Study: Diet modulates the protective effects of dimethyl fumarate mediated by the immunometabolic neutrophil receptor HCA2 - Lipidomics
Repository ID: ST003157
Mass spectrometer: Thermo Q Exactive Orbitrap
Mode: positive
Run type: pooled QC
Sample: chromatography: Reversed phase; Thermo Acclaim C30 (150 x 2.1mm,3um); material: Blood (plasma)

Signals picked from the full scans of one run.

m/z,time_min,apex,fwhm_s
892.5307,1.19,4.7e6,9
795.9670,1.19,4.3e6,15
818.4808,1.19,2.9e6,15
915.0476,1.19,2.9e6,16
780.4524,1.19,2.3e6,17
558.6608,1.21,4.8e6,8
588.3441,1.21,4.1e6,11
563.9841,1.21,3.7e6,11
562.3399,1.21,3.5e6,13
707.9154,1.21,3.2e6,15
1194.6963,1.21,3.1e6,12
603.0205,1.21,3.0e6,6
721.4163,1.21,2.9e6,15
1282.7477,1.21,2.9e6,17
805.9853,1.21,2.3e6,15
765.4423,1.21,1.6e6,17
540.3263,1.21,1.6e6,16
573.6702,1.24,4.3e6,11
836.9600,1.24,4.2e6,16
543.9855,1.24,4.2e6,8
437.2327,1.24,3.8e6,11
873.4619,1.24,2.2e6,9
499.9589,1.24,2.2e6,11
928.9946,1.24,1.9e6,9
917.4869,1.24,1.8e6,12
613.3351,1.24,1.8e6,11
743.4286,1.24,1.6e6,13
619.3084,1.27,5.1e6,7
630.8565,1.27,4.3e6,13
660.8564,1.27,4.0e6,13
529.3093,1.27,3.9e6,11
545.6371,1.27,3.6e6,9
941.5165,1.27,3.3e6,13
534.6348,1.27,2.1e6,16
393.2065,1.27,1.3e6,11
276.1421,1.27,1.2e6,12
850.9863,1.30,5.2e6,13
919.5022,1.30,5.1e6,9
814.9470,1.30,5.0e6,16
305.1548,1.30,4.9e6,10
704.8821,1.30,4.9e6,12
1479.7827,1.30,4.8e6,8
971.5168,1.30,4.5e6,7
1067.5737,1.30,4.4e6,11
481.2588,1.30,4.3e6,11
1551.8575,1.30,4.2e6,9
1463.8052,1.30,4.1e6,8
567.2953,1.30,3.8e6,8
1524.8113,1.30,3.7e6,8
872.9986,1.30,3.6e6,13
963.5274,1.30,3.4e6,9
895.0115,1.30,3.3e6,13
569.3111,1.30,3.1e6,8
754.4218,1.30,2.9e6,13
608.8441,1.30,2.8e6,11
1023.5470,1.30,2.6e6,11
880.9854,1.30,2.4e6,16
1083.5489,1.30,2.3e6,10
732.4078,1.30,2.2e6,13
549.3095,1.30,2.1e6,12
736.4259,1.30,2.0e6,16
514.9677,1.30,1.7e6,13
1419.7830,1.33,5.2e6,10
902.9991,1.33,3.7e6,13
858.9730,1.33,3.7e6,13
740.3935,1.33,2.5e6,12
638.8434,1.33,2.2e6,12
859.4752,1.33,1.9e6,15
285.1034,1.37,4.8e6,13
616.0436,1.37,1.9e6,11
607.3680,1.37,1.2e6,13
498.3061,1.41,1.1e6,9
441.2425,1.41,1.1e6,9
323.9989,1.41,1.1e6,9
667.0957,1.41,1.0e6,19
513.6508,1.41,9.4e5,13
329.0928,1.46,1.6e6,13
302.0174,1.46,1.5e6,31
346.0070,1.46,1.4e6,31
498.2860,1.46,9.8e5,8
266.1706,1.46,9.0e5,11
287.0527,1.46,8.4e5,8
471.1846,1.46,7.0e5,11
282.2019,1.46,5.8e5,11
638.0958,1.46,5.0e5,24
427.2637,1.51,3.9e6,15
331.0514,1.51,2.6e6,19
443.2376,1.51,1.0e6,10
334.1195,1.51,7.8e5,8
676.0429,1.51,4.4e5,25
369.2607,1.51,4.1e5,12
387.2715,1.51,2.9e5,10
467.2695,1.55,2.0e6,15
321.2401,1.55,1.6e6,9
504.1686,1.55,9.4e5,10
490.1939,1.55,8.5e5,12
495.1490,1.55,3.1e5,7
295.2247,1.55,2.6e5,17
943.2185,1.55,2.1e5,10
842.5321,1.55,2.0e5,13
